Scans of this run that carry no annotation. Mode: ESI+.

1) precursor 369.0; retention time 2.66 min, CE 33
185.1 / 100
110.0 / 5

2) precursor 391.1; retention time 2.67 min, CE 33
207.1 / 100
206.1 / 3

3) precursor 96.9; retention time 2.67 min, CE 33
96.9 / 100
54.9 / 1
68.1 / 1

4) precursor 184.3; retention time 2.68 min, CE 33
109.9 / 100
167.1 / 39
109.0 / 13
166.1 / 5
157.0 / 4
139.0 / 2

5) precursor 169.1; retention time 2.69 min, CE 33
151.0 / 100
150.0 / 20
141.1 / 3
152.0 / 3

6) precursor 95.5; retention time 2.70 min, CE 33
95.9 / 100
94.9 / 94

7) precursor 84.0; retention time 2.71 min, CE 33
83.9 / 100

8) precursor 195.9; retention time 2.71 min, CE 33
163.9 / 100
181.6 / 4
177.0 / 4
178.0 / 4
179.0 / 2

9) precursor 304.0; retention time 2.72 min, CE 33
286.8 / 100
199.2 / 18
271.1 / 3
285.1 / 3
111.1 / 2

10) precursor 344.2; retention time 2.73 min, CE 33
327.3 / 100

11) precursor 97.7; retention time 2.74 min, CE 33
97.9 / 100
68.9 / 2

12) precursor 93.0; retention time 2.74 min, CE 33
93.1 / 100
60.6 / 3
74.9 / 1
74.0 / 1
73.0 / 1

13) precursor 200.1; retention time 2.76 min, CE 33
153.9 / 100
183.0 / 11

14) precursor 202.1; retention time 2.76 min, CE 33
156.1 / 100
155.1 / 30
185.0 / 10
154.0 / 5
157.0 / 4
184.0 / 4

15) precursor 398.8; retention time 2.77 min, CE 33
199.9 / 100
154.0 / 16

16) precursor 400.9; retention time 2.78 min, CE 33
200.0 / 100
201.1 / 75
202.0 / 34
154.0 / 13
155.0 / 5
156.1 / 5

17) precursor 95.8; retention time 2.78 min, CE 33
95.9 / 100
67.1 / 2

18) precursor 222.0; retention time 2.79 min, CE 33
204.2 / 100
203.3 / 83
205.2 / 67
193.1 / 28
178.2 / 28
189.9 / 25
177.1 / 24
83.9 / 22
179.2 / 21
194.0 / 19
165.0 / 18
189.0 / 17
118.9 / 15
176.1 / 13
175.2 / 13
151.2 / 11
118.1 / 10
152.8 / 10
207.2 / 10
163.1 / 10
138.0 / 8
149.2 / 8

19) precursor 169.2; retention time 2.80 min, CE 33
151.0 / 100
152.0 / 42
150.1 / 35
141.0 / 13
136.9 / 2

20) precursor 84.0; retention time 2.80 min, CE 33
84.0 / 100

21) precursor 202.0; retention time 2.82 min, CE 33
156.0 / 100
155.1 / 30
185.0 / 15
184.0 / 8
154.1 / 7
165.9 / 3
183.0 / 3

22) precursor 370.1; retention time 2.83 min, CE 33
335.2 / 100
353.0 / 9
177.1 / 3

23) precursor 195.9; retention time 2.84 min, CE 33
164.0 / 100
163.2 / 14
177.0 / 5
181.8 / 5
177.9 / 5
179.0 / 2

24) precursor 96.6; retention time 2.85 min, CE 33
96.9 / 100
69.0 / 1

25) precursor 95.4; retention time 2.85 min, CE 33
95.9 / 100
95.0 / 91

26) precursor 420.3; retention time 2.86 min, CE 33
294.9 / 100
259.1 / 40
270.8 / 26
276.9 / 18
294.3 / 17
217.1 / 16
205.1 / 14
253.1 / 13
241.1 / 11
145.0 / 10
163.0 / 7
258.5 / 6
187.2 / 6
235.1 / 6
133.0 / 5
402.9 / 5
288.3 / 5
175.0 / 4
157.0 / 4
223.1 / 4
252.3 / 4
199.1 / 3

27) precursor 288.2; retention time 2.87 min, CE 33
252.9 / 100
270.9 / 98
270.2 / 20
235.1 / 18
217.0 / 10
160.9 / 9
180.2 / 9
251.7 / 4
171.2 / 2

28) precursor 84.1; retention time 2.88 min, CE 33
83.9 / 100

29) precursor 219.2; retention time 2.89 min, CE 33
202.1 / 100
203.1 / 9

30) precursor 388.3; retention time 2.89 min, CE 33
371.3 / 100
327.4 / 8

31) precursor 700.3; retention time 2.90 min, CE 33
235.0 / 100
341.2 / 82
323.3 / 16
358.8 / 15
291.2 / 11
519.9 / 9
520.7 / 8
204.9 / 7
271.1 / 4
311.2 / 2

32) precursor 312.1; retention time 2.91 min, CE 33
294.9 / 100
162.9 / 8

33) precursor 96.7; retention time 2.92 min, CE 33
96.9 / 100
95.9 / 81

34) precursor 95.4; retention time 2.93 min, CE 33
93.9 / 100

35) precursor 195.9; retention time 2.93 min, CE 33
163.8 / 100
177.0 / 5
181.8 / 4
177.9 / 4

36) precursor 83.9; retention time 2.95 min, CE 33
83.8 / 100
54.9 / 1

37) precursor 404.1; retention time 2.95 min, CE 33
225.0 / 100
207.1 / 38
242.1 / 6
175.0 / 2
180.2 / 2

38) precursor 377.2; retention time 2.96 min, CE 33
243.1 / 100
359.2 / 15
244.1 / 12
360.3 / 4

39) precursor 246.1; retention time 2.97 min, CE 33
200.0 / 100
199.2 / 12
228.9 / 10
201.0 / 4

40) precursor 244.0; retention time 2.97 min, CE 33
198.0 / 100
227.0 / 12
199.0 / 5

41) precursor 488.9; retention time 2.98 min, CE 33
243.9 / 100
246.0 / 90
198.0 / 19
200.1 / 17
245.0 / 14

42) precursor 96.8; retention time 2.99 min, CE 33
97.0 / 100
68.9 / 1

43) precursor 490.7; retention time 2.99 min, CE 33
246.1 / 100
244.0 / 88
247.1 / 66
245.0 / 63
199.9 / 16
198.0 / 15
199.0 / 10
201.1 / 9
211.1 / 5
471.4 / 2
473.4 / 2
409.1 / 2
358.2 / 2
261.3 / 2

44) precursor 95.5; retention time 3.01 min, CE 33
95.9 / 100
66.9 / 1

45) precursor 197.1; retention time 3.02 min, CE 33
178.9 / 100
178.0 / 59
151.1 / 7
150.0 / 3
163.9 / 3

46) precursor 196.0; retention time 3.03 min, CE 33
177.9 / 100
149.9 / 6
164.1 / 4

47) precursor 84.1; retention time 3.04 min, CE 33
83.8 / 100
82.8 / 2

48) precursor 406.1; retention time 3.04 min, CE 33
209.0 / 100
227.1 / 38
389.3 / 5
151.0 / 5
167.1 / 4
191.2 / 3
374.3 / 2
388.6 / 2
173.1 / 2
259.3 / 2

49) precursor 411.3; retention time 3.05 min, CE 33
355.1 / 100
393.3 / 85
203.0 / 82
327.2 / 61
249.2 / 55
366.2 / 32
200.9 / 28
356.3 / 16
353.5 / 15
394.3 / 14
351.3 / 11
231.1 / 11
367.3 / 10
328.3 / 10
392.6 / 9
185.2 / 9
321.1 / 8
250.4 / 8
175.1 / 7
291.3 / 5
322.1 / 4
204.1 / 4

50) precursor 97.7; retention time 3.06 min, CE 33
97.9 / 100
68.9 / 4
54.9 / 1

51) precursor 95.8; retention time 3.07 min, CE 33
95.9 / 100
94.9 / 75

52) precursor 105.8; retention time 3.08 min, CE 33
105.9 / 100
87.9 / 5
59.8 / 2
87.1 / 2
88.9 / 2
72.7 / 2
77.0 / 1

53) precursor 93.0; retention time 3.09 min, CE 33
92.9 / 100
60.8 / 2
75.0 / 1
73.9 / 1

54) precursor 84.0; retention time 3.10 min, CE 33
83.8 / 100
56.0 / 1

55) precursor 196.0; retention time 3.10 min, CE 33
163.9 / 100
162.8 / 7
181.7 / 5
178.1 / 4
177.1 / 4

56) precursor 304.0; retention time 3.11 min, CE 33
287.1 / 100
286.4 / 63
199.0 / 26
285.3 / 8
110.9 / 3
270.9 / 2

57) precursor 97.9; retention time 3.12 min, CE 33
97.9 / 100
68.9 / 2
69.9 / 1

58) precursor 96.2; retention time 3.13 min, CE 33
95.9 / 100
94.9 / 60

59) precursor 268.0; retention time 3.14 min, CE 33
244.9 / 100
231.2 / 40
132.0 / 32
119.9 / 30
258.8 / 11
86.0 / 10
232.2 / 6
245.9 / 4
120.9 / 3
251.2 / 3
249.2 / 3
133.1 / 2
250.2 / 2
211.1 / 2

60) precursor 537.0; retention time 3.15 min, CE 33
519.3 / 100
375.1 / 60
343.2 / 46
518.7 / 20
357.2 / 16
281.1 / 15
503.1 / 12
305.3 / 7
504.1 / 6
288.3 / 5
304.2 / 5
505.2 / 5
298.8 / 5
520.2 / 5
282.3 / 4
500.4 / 4
422.5 / 4
287.3 / 4
301.1 / 3
490.1 / 3
404.4 / 3
387.5 / 2

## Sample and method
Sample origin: Nicotiana tabacum
Sample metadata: strain: White Burley; method: LC-MS positive ion mode, Thermo LTQ; material: leaf
Project: M-CMV infected Nicotiana tabacum
Accession: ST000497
